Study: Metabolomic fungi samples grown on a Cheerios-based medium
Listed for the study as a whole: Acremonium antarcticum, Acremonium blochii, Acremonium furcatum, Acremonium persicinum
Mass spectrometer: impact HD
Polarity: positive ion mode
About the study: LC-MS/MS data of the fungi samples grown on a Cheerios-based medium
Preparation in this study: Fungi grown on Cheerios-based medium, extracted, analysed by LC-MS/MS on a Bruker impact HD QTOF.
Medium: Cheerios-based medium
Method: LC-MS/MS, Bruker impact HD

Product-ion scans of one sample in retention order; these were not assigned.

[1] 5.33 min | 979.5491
<peaks>
	[120.080] 5
	[199.106] 15
	[223.106] 4
	[231.147] 10
	[259.142] 10
	[261.122] 12
	[318.182] 12
	[327.203] 5
	[334.176] 100
	[335.179] 21
	[346.175] 54
	[347.178] 11
	[360.191] 49
	[361.195] 11
	[397.242] 16
	[445.244] 84
	[446.246] 21
	[447.252] 4
	[457.245] 10
	[468.281] 7
	[516.280] 24
	[517.283] 6
	[539.322] 13
	[540.324] 4
	[542.297] 33
	[543.302] 9
	[601.334] 8
	[638.388] 38
	[639.390] 12
	[756.430] 13
	[757.429] 5
	[841.481] 17
	[842.483] 7
	[875.466] 5
	[876.465] 4
	[912.521] 9
</peaks>

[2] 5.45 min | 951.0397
<peaks>
	[84.080] 7
	[199.106] 15
	[261.125] 4
	[277.154] 100
	[278.158] 17
	[312.191] 3
	[318.181] 7
	[327.201] 3
	[346.175] 44
	[347.177] 8
	[360.192] 23
	[361.197] 4
	[397.244] 13
	[398.248] 3
	[445.245] 60
	[446.247] 14
	[447.246] 2
	[457.248] 3
	[459.259] 8
	[460.261] 3
	[468.282] 5
	[539.320] 12
	[540.321] 3
	[542.299] 18
	[543.297] 4
	[601.335] 6
	[638.387] 36
	[639.392] 12
	[640.393] 3
	[686.387] 3
	[756.430] 9
	[757.426] 3
	[841.481] 11
	[842.486] 6
	[912.519] 6
	[913.527] 3
</peaks>

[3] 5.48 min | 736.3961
<peaks>
	[346.271] 100
	[347.275] 20
	[413.112] 70
	[414.116] 15
	[415.111] 21
	[416.115] 3
	[417.146] 6
</peaks>

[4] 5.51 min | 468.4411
<peaks>
	[81.068] 3
	[84.080] 2
	[85.063] 2
	[102.090] 13
	[103.092] 2
	[123.115] 6
	[133.086] 3
	[311.295] 72
	[312.296] 13
	[328.321] 17
	[329.326] 4
	[368.352] 100
	[369.355] 30
	[370.359] 6
	[468.441] 54
</peaks>

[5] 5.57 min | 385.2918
<peaks>
	[97.062] 2
	[99.079] 1
	[101.055] 1
	[109.064] 1
	[109.096] 3
	[111.079] 3
	[113.056] 1
	[115.075] 2
	[121.061] 2
	[121.099] 2
	[123.038] 3
	[123.081] 3
	[125.018] 1
	[125.058] 2
	[137.056] 3
	[137.093] 2
	[139.076] 2
	[149.095] 2
	[165.087] 2
	[175.109] 1
	[177.123] 2
	[179.104] 1
	[181.042] 2
	[181.084] 6
	[183.060] 4
	[193.122] 2
	[197.073] 1
	[221.117] 1
	[248.161] 1
	[253.103] 2
	[255.119] 10
	[269.156] 1
	[297.150] 2
	[315.164] 1
	[385.292] 100
</peaks>

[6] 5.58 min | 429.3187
<peaks>
	[105.067] 7
	[107.084] 7
	[109.062] 13
	[111.081] 6
	[119.083] 5
	[121.062] 4
	[121.101] 4
	[123.043] 6
	[123.078] 7
	[123.114] 7
	[131.083] 5
	[135.116] 5
	[137.058] 5
	[137.095] 11
	[139.074] 9
	[147.080] 6
	[147.115] 7
	[151.146] 5
	[157.100] 6
	[159.113] 5
	[163.111] 4
	[165.052] 4
	[165.090] 6
	[171.114] 4
	[181.083] 8
	[209.074] 5
	[237.107] 7
	[283.117] 5
	[295.147] 5
	[343.189] 6
	[409.280] 5
	[409.310] 6
	[427.232] 4
	[427.278] 5
	[427.320] 5
	[429.318] 100
</peaks>

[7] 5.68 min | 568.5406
<peaks>
	[102.090] 4
	[123.040] 12
	[123.079] 6
	[137.055] 5
	[155.066] 5
	[164.077] 5
	[170.153] 83
	[171.156] 8
	[179.106] 4
	[181.082] 5
	[193.082] 9
	[195.095] 5
	[197.071] 4
	[207.098] 4
	[209.080] 7
	[221.118] 4
	[223.093] 5
	[237.107] 4
	[251.121] 8
	[265.106] 4
	[265.143] 4
	[267.119] 7
	[281.134] 5
	[295.114] 5
	[295.141] 4
	[307.155] 5
	[311.296] 4
	[323.145] 6
	[325.164] 6
	[367.173] 4
	[368.351] 32
	[369.351] 7
	[382.359] 6
	[456.450] 6
	[531.246] 4
	[568.541] 100
</peaks>

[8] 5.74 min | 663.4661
<peaks>
	[95.050] 7
	[101.057] 5
	[109.102] 5
	[123.040] 13
	[123.079] 5
	[137.056] 8
	[139.070] 6
	[141.090] 7
	[181.086] 10
	[185.104] 8
	[193.081] 8
	[195.097] 5
	[197.078] 6
	[209.079] 8
	[223.092] 6
	[235.132] 8
	[237.104] 8
	[251.127] 5
	[253.141] 8
	[267.123] 5
	[293.200] 6
	[295.117] 8
	[295.150] 9
	[311.203] 6
	[325.165] 6
	[327.180] 5
	[329.157] 9
	[343.181] 5
	[361.271] 7
	[495.318] 7
	[549.394] 5
	[589.358] 20
	[590.349] 6
	[661.318] 5
	[661.412] 10
	[663.465] 100
</peaks>

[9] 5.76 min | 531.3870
<peaks>
	[113.057] 1
	[123.041] 2
	[137.057] 1
	[195.099] 1
	[197.077] 1
	[199.062] 1
	[209.079] 1
	[255.111] 1
	[349.187] 1
	[402.241] 18
	[403.245] 5
	[404.245] 1
	[531.387] 100
</peaks>

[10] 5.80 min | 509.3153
<peaks>
	[95.083] 9
	[97.063] 6
	[109.065] 6
	[121.066] 5
	[123.040] 12
	[123.078] 7
	[123.116] 8
	[130.063] 100
	[131.068] 11
	[139.033] 7
	[139.074] 8
	[163.072] 5
	[163.149] 5
	[176.071] 9
	[177.088] 5
	[179.062] 8
	[181.082] 5
	[193.087] 9
	[197.109] 6
	[249.110] 5
	[250.117] 5
	[255.147] 9
	[263.162] 5
	[263.240] 7
	[267.122] 5
	[293.167] 5
	[295.114] 8
	[295.149] 10
	[323.167] 6
	[421.265] 5
	[433.388] 6
	[437.234] 32
	[438.233] 13
	[506.299] 5
	[506.482] 6
	[507.232] 5
</peaks>

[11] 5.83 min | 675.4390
<peaks>
	[121.102] 4
	[123.040] 10
	[123.080] 6
	[137.057] 6
	[177.088] 4
	[179.103] 5
	[181.082] 6
	[195.100] 8
	[197.079] 6
	[221.112] 5
	[237.099] 4
	[237.146] 5
	[239.087] 4
	[254.113] 4
	[255.120] 7
	[267.125] 4
	[269.134] 5
	[271.124] 5
	[293.164] 4
	[295.148] 6
	[321.168] 4
	[323.147] 7
	[329.157] 9
	[341.159] 5
	[343.174] 6
	[349.213] 100
	[350.217] 32
	[351.177] 10
	[351.214] 4
	[353.187] 4
	[357.147] 4
	[365.188] 5
	[369.192] 5
	[399.201] 5
	[673.400] 6
	[675.429] 7
</peaks>

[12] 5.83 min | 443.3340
<peaks>
	[95.085] 4
	[109.099] 2
	[111.079] 2
	[121.059] 4
	[121.100] 4
	[123.040] 6
	[123.077] 4
	[125.132] 2
	[137.055] 5
	[137.093] 3
	[145.102] 2
	[147.116] 3
	[165.051] 3
	[169.081] 3
	[179.062] 4
	[180.076] 2
	[181.084] 3
	[183.063] 4
	[183.100] 2
	[189.084] 2
	[191.106] 3
	[195.099] 3
	[197.075] 3
	[229.192] 2
	[237.108] 4
	[237.152] 2
	[255.125] 2
	[257.195] 2
	[311.143] 4
	[379.156] 2
	[381.315] 2
	[385.302] 2
	[409.312] 4
	[427.319] 6
	[428.322] 2
	[443.334] 100
</peaks>

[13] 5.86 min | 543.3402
<peaks>
	[111.080] 3
	[123.039] 10
	[123.077] 3
	[137.055] 6
	[138.059] 3
	[151.036] 3
	[179.106] 3
	[181.081] 5
	[193.082] 5
	[195.100] 4
	[197.076] 5
	[209.079] 6
	[232.126] 3
	[237.107] 5
	[266.118] 4
	[267.122] 3
	[279.154] 6
	[295.118] 3
	[295.148] 3
	[309.129] 3
	[321.181] 16
	[322.183] 26
	[323.190] 6
	[340.192] 4
	[341.154] 3
	[395.251] 6
	[396.260] 10
	[397.256] 5
	[407.240] 100
	[408.246] 22
	[409.241] 5
	[470.330] 6
	[487.277] 7
	[503.267] 4
	[540.375] 3
	[543.340] 92
</peaks>

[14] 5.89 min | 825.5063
<peaks>
	[123.040] 10
	[130.063] 100
	[131.068] 12
	[132.078] 11
	[137.056] 13
	[137.094] 9
	[139.073] 6
	[159.088] 7
	[165.090] 8
	[185.072] 8
	[197.076] 9
	[237.110] 9
	[245.117] 6
	[246.120] 6
	[251.124] 7
	[255.121] 7
	[279.229] 11
	[310.143] 14
	[328.154] 32
	[329.158] 13
	[331.180] 8
	[349.192] 18
	[380.184] 7
	[382.199] 9
	[400.214] 9
	[401.214] 6
	[461.356] 8
	[469.250] 8
	[476.297] 11
	[493.245] 7
	[511.261] 27
	[512.261] 11
	[513.274] 9
	[529.269] 70
	[530.273] 17
	[823.438] 7
</peaks>

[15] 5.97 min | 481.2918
<peaks>
	[109.101] 2
	[121.062] 2
	[121.098] 2
	[123.040] 4
	[123.115] 2
	[127.074] 2
	[133.085] 2
	[160.109] 3
	[163.111] 3
	[164.078] 2
	[179.104] 2
	[181.084] 2
	[188.106] 3
	[190.120] 8
	[193.084] 3
	[209.077] 3
	[219.099] 2
	[234.109] 2
	[235.096] 2
	[235.129] 2
	[237.064] 2
	[237.109] 3
	[251.126] 2
	[252.087] 2
	[253.104] 2
	[253.140] 2
	[255.078] 3
	[262.106] 8
	[281.138] 2
	[293.141] 2
	[309.166] 2
	[355.223] 50
	[356.227] 10
	[357.230] 3
	[479.296] 5
	[481.292] 100
</peaks>

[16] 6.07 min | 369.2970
<peaks>
	[109.062] 3
	[109.099] 5
	[121.063] 6
	[121.098] 4
	[123.041] 12
	[123.080] 5
	[137.058] 4
	[137.094] 5
	[139.072] 4
	[151.074] 3
	[164.080] 3
	[165.051] 3
	[169.083] 3
	[179.068] 13
	[179.106] 4
	[181.082] 4
	[183.061] 7
	[195.095] 3
	[197.078] 4
	[205.085] 2
	[209.077] 11
	[210.077] 5
	[223.088] 3
	[233.115] 3
	[237.107] 14
	[239.088] 3
	[251.091] 3
	[251.131] 3
	[255.122] 6
	[266.115] 2
	[293.129] 5
	[295.147] 3
	[309.171] 3
	[367.175] 6
	[367.217] 4
	[369.297] 100
</peaks>

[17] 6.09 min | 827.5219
<peaks>
	[123.039] 6
	[130.064] 100
	[131.067] 9
	[132.078] 9
	[137.057] 5
	[139.075] 4
	[159.090] 3
	[165.090] 6
	[179.069] 5
	[181.084] 3
	[185.070] 6
	[193.082] 4
	[209.076] 4
	[223.091] 4
	[237.108] 4
	[245.117] 10
	[310.142] 7
	[328.153] 21
	[329.156] 6
	[333.197] 5
	[349.189] 3
	[380.187] 7
	[382.199] 9
	[383.204] 4
	[398.194] 4
	[400.212] 11
	[401.214] 3
	[469.250] 4
	[487.255] 3
	[493.243] 4
	[511.258] 22
	[512.259] 7
	[513.265] 3
	[529.270] 53
	[530.273] 16
	[531.278] 5
</peaks>

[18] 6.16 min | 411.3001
<peaks>
	[121.061] 1
	[123.041] 1
	[123.081] 1
	[173.106] 1
	[179.069] 1
	[186.112] 1
	[187.120] 2
	[193.083] 1
	[197.106] 4
	[198.113] 14
	[199.118] 3
	[209.077] 1
	[211.121] 4
	[212.127] 1
	[213.137] 2
	[223.093] 1
	[225.137] 1
	[228.158] 1
	[237.108] 1
	[241.166] 1
	[253.168] 1
	[254.176] 2
	[255.183] 1
	[267.185] 6
	[268.190] 3
	[269.200] 1
	[309.230] 1
	[337.228] 4
	[338.227] 1
	[340.215] 4
	[342.230] 1
	[355.236] 9
	[356.241] 2
	[393.289] 18
	[394.292] 5
	[411.300] 100
</peaks>

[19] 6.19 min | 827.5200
<peaks>
	[130.063] 100
	[131.066] 10
	[132.078] 8
	[137.094] 4
	[139.073] 3
	[159.089] 3
	[179.069] 3
	[181.086] 2
	[185.069] 8
	[200.107] 3
	[202.121] 4
	[203.106] 3
	[245.116] 11
	[310.144] 9
	[311.147] 3
	[328.154] 30
	[329.158] 7
	[331.180] 3
	[333.195] 3
	[364.189] 2
	[380.184] 6
	[382.200] 12
	[383.205] 4
	[398.196] 4
	[400.211] 15
	[401.214] 5
	[457.212] 5
	[469.249] 4
	[483.263] 5
	[487.257] 3
	[493.245] 3
	[511.259] 25
	[512.261] 8
	[529.269] 60
	[530.272] 21
	[531.278] 5
</peaks>

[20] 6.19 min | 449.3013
<peaks>
	[97.064] 3
	[115.074] 2
	[123.038] 2
	[123.080] 3
	[125.020] 2
	[137.095] 2
	[139.074] 3
	[153.049] 2
	[161.094] 2
	[179.104] 2
	[191.066] 3
	[197.146] 2
	[208.136] 2
	[229.160] 2
	[237.104] 2
	[249.106] 2
	[251.123] 4
	[267.113] 2
	[268.172] 2
	[281.131] 3
	[291.157] 3
	[307.146] 2
	[333.158] 3
	[389.244] 3
	[389.309] 3
	[391.210] 2
	[391.247] 2
	[393.211] 2
	[446.376] 2
	[447.255] 2
	[447.343] 10
	[449.302] 100
</peaks>

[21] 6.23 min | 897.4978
<peaks>
	[123.039] 3
	[137.055] 2
	[179.068] 1
	[181.084] 2
	[183.063] 1
	[193.081] 2
	[195.099] 2
	[197.078] 2
	[209.076] 2
	[211.093] 2
	[223.091] 2
	[235.129] 2
	[237.108] 5
	[239.123] 2
	[251.122] 2
	[253.103] 3
	[253.142] 1
	[255.120] 2
	[277.145] 1
	[283.120] 1
	[305.139] 1
	[313.162] 1
	[329.152] 2
	[381.185] 1
	[425.208] 1
	[457.250] 2
	[509.233] 1
	[590.370] 5
	[591.368] 1
	[621.370] 1
	[753.416] 4
	[754.427] 3
	[835.510] 1
	[895.507] 1
	[895.592] 2
	[897.499] 100
</peaks>

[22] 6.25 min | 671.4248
<peaks>
	[123.039] 4
	[137.056] 2
	[151.072] 2
	[179.067] 1
	[181.081] 2
	[193.083] 1
	[195.098] 1
	[197.078] 2
	[209.077] 3
	[219.125] 1
	[223.091] 1
	[237.109] 2
	[253.102] 2
	[255.120] 2
	[267.119] 2
	[279.157] 1
	[281.135] 1
	[295.152] 1
	[311.147] 1
	[323.144] 1
	[329.156] 2
	[339.141] 1
	[341.158] 2
	[351.180] 1
	[353.160] 1
	[357.153] 1
	[360.215] 42
	[361.217] 9
	[407.240] 44
	[408.243] 10
	[409.244] 1
	[615.359] 4
	[616.367] 2
	[669.333] 1
	[669.411] 2
	[671.424] 100
</peaks>

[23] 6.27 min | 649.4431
<peaks>
	[123.040] 24
	[137.056] 11
	[181.082] 19
	[193.084] 11
	[195.099] 13
	[197.077] 10
	[209.079] 11
	[223.092] 9
	[237.110] 13
	[255.120] 18
	[295.147] 10
	[297.161] 10
	[299.175] 19
	[313.164] 9
	[317.151] 36
	[317.185] 90
	[318.188] 18
	[335.147] 9
	[341.157] 15
	[343.167] 22
	[345.181] 100
	[346.185] 30
	[347.188] 9
	[361.175] 10
	[367.171] 10
	[371.161] 10
	[373.245] 10
	[379.170] 12
	[389.171] 31
	[390.174] 10
	[401.245] 17
	[402.247] 12
	[547.374] 16
	[647.377] 12
	[647.451] 14
	[649.445] 26
</peaks>

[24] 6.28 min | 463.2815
<peaks>
	[131.045] 1
	[355.224] 37
	[356.228] 10
	[357.231] 1
	[373.233] 1
	[463.282] 100
</peaks>

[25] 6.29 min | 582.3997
<peaks>
	[136.074] 9
	[141.053] 3
	[169.048] 21
	[175.110] 3
	[179.033] 7
	[190.121] 3
	[202.121] 15
	[203.106] 8
	[204.104] 5
	[204.138] 23
	[205.140] 4
	[220.132] 7
	[230.116] 78
	[231.119] 13
	[232.132] 100
	[233.135] 16
	[248.127] 23
	[249.127] 5
	[258.112] 17
	[259.117] 3
	[260.126] 12
	[266.138] 5
	[276.122] 80
	[277.125] 14
	[278.137] 10
	[294.133] 32
	[295.138] 5
	[302.102] 10
	[304.117] 40
	[305.121] 7
	[322.128] 53
	[323.132] 9
	[332.184] 6
	[350.197] 2
	[378.191] 7
	[378.263] 2
</peaks>

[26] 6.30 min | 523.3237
<peaks>
	[123.041] 2
	[465.245] 11
	[466.252] 2
	[467.259] 4
	[521.308] 100
	[523.324] 71
</peaks>

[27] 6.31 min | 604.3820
<peaks>
	[123.040] 2
	[546.304] 11
	[547.304] 3
	[548.318] 9
	[549.322] 2
	[602.367] 100
	[604.382] 92
</peaks>

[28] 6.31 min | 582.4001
<peaks>
	[123.041] 5
	[136.074] 4
	[151.037] 4
	[169.047] 8
	[179.033] 32
	[180.038] 3
	[202.121] 7
	[203.107] 5
	[204.137] 9
	[206.080] 8
	[209.075] 3
	[228.101] 8
	[230.117] 100
	[231.119] 18
	[232.099] 4
	[232.132] 26
	[233.136] 4
	[246.111] 5
	[248.126] 8
	[249.110] 4
	[256.096] 3
	[258.111] 9
	[260.092] 10
	[260.126] 3
	[274.106] 12
	[276.122] 48
	[277.125] 9
	[292.118] 5
	[294.133] 9
	[302.102] 50
	[303.105] 7
	[304.117] 15
	[320.113] 9
	[322.128] 15
	[332.186] 10
	[376.174] 8
</peaks>

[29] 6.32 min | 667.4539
<peaks>
	[123.041] 5
	[137.055] 5
	[163.072] 3
	[181.084] 3
	[195.098] 4
	[197.077] 4
	[209.077] 6
	[231.113] 2
	[237.110] 3
	[245.128] 8
	[246.130] 3
	[255.117] 2
	[273.122] 11
	[291.131] 2
	[295.150] 2
	[319.201] 3
	[333.179] 5
	[347.196] 23
	[348.197] 3
	[351.180] 2
	[353.155] 3
	[375.191] 41
	[376.193] 9
	[393.201] 3
	[407.240] 3
	[421.270] 11
	[422.272] 5
	[449.264] 100
	[450.268] 27
	[451.267] 5
	[477.332] 4
	[495.347] 3
	[523.337] 24
	[524.340] 9
</peaks>

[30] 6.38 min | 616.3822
<peaks>
	[123.040] 1
	[209.077] 1
	[486.247] 1
	[504.258] 1
	[560.319] 9
	[561.323] 3
	[562.334] 3
	[563.336] 1
	[613.446] 1
	[616.382] 100
</peaks>
